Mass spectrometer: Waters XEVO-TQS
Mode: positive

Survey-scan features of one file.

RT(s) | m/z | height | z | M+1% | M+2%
552 | 167.435 | 4.3e6 | - | - | -
552 | 158.149 | 3.7e6 | - | - | -
553 | 250.747 | 4.5e6 | - | - | -
553 | 127.602 | 4.3e6 | - | - | -
554 | 330.596 | 6.0e6 | - | - | -
554 | 167.371 | 4.9e6 | - | - | -
554 | 611.032 | 4.7e6 | - | - | -
554 | 138.617 | 4.7e6 | - | - | -
554 | 283.020 | 3.9e6 | - | - | -
555 | 217.192 | 5.5e6 | - | - | -
555 | 330.340 | 4.9e6 | - | - | -
555 | 160.711 | 4.2e6 | - | - | -
555 | 148.671 | 3.8e6 | - | - | -
555 | 253.052 | 3.8e6 | - | - | -
556 | 166.602 | 5.8e6 | - | - | -
556 | 166.666 | 5.3e6 | - | - | -
556 | 607.062 | 4.8e6 | - | - | -
556 | 184.021 | 4.1e6 | - | - | -
557 | 217.000 | 5.5e6 | - | - | -
557 | 176.785 | 5.5e6 | - | - | -
557 | 59.459 | 4.2e6 | - | - | -
557 | 183.893 | 4.0e6 | - | - | -
558 | 330.468 | 5.6e6 | - | - | -
558 | 166.218 | 5.2e6 | - | - | -
558 | 216.744 | 5.0e6 | - | - | -
558 | 330.020 | 4.7e6 | - | - | -
558 | 281.227 | 4.6e6 | - | - | -
559 | 327.586 | 5.7e6 | - | - | -
559 | 606.998 | 3.8e6 | - | - | -
559 | 252.860 | 3.4e6 | - | - | -
560 | 387.326 | 5.7e6 | - | - | -
560 | 216.936 | 5.5e6 | - | - | -
560 | 387.006 | 5.1e6 | - | - | -
560 | 184.085 | 4.5e6 | - | - | -
560 | 189.208 | 3.2e6 | - | - | -
562 | 387.391 | 5.8e6 | - | - | -
562 | 386.942 | 5.7e6 | - | - | -
562 | 314.716 | 5.4e6 | - | - | -
562 | 329.892 | 5.3e6 | - | - | -
562 | 387.134 | 5.1e6 | - | - | -
562 | 386.814 | 4.9e6 | - | - | -
562 | 386.686 | 4.7e6 | - | - | -
562 | 445.144 | 4.5e6 | - | - | -
562 | 330.084 | 4.3e6 | - | - | -
562 | 328.419 | 4.3e6 | - | - | -
562 | 55.616 | 4.3e6 | - | - | -
562 | 329.827 | 4.2e6 | - | - | -
562 | 444.888 | 4.1e6 | - | - | -
562 | 387.455 | 3.9e6 | - | - | -
563 | 387.262 | 6.1e6 | - | - | -
563 | 330.404 | 5.6e6 | - | - | -
563 | 281.035 | 5.4e6 | - | - | -
563 | 387.070 | 5.3e6 | - | - | -
563 | 246.777 | 5.2e6 | - | - | -
563 | 217.384 | 5.0e6 | - | - | -
563 | 133.878 | 4.0e6 | - | - | -
564 | 329.699 | 5.9e6 | - | - | -
564 | 254.397 | 4.4e6 | - | - | -
564 | 121.902 | 4.0e6 | - | - | -
564 | 146.878 | 3.9e6 | - | - | -
564 | 160.775 | 3.7e6 | - | - | -
565 | 139.321 | 4.5e6 | - | - | -
566 | 122.158 | 3.8e6 | - | - | -
567 | 173.583 | 4.1e6 | - | - | -
569 | 254.269 | 5.5e6 | - | - | -
569 | 247.225 | 5.0e6 | - | - | -
569 | 254.205 | 4.7e6 | - | - | -
569 | 254.333 | 4.1e6 | - | - | -
569 | 183.893 | 4.1e6 | - | - | -
569 | 253.949 | 4.0e6 | - | - | -
569 | 253.821 | 3.7e6 | - | - | -
569 | 177.361 | 3.6e6 | - | - | -
569 | 161.031 | 3.1e6 | - | - | -
570 | 199.070 | 4.2e6 | - | - | -
570 | 254.141 | 3.7e6 | - | - | -
570 | 140.986 | 3.1e6 | - | - | -
571 | 253.885 | 4.5e6 | - | - | -
571 | 246.713 | 4.5e6 | - | - | -
571 | 268.612 | 4.0e6 | - | - | -
571 | 133.750 | 3.2e6 | - | - | -
572 | 253.116 | 4.7e6 | - | - | -
572 | 166.026 | 4.7e6 | - | - | -
572 | 246.969 | 4.5e6 | - | - | -
572 | 134.198 | 3.9e6 | - | - | -
573 | 177.233 | 4.8e6 | - | - | -
573 | 166.218 | 4.5e6 | - | - | -
573 | 199.262 | 3.9e6 | - | - | -
573 | 143.036 | 3.4e6 | - | - | -
574 | 247.161 | 5.0e6 | - | - | -
574 | 158.213 | 4.4e6 | - | - | -
574 | 247.353 | 4.0e6 | - | - | -
574 | 138.553 | 3.6e6 | - | - | -
574 | 278.602 | 3.3e6 | - | - | -
574 | 330.980 | 3.3e6 | - | - | -
575 | 246.905 | 5.3e6 | - | - | -
575 | 330.660 | 3.9e6 | - | - | -
575 | 281.163 | 3.2e6 | - | - | -
576 | 120.621 | 4.1e6 | - | - | -
576 | 177.105 | 3.6e6 | - | - | -
576 | 189.208 | 3.5e6 | - | - | -
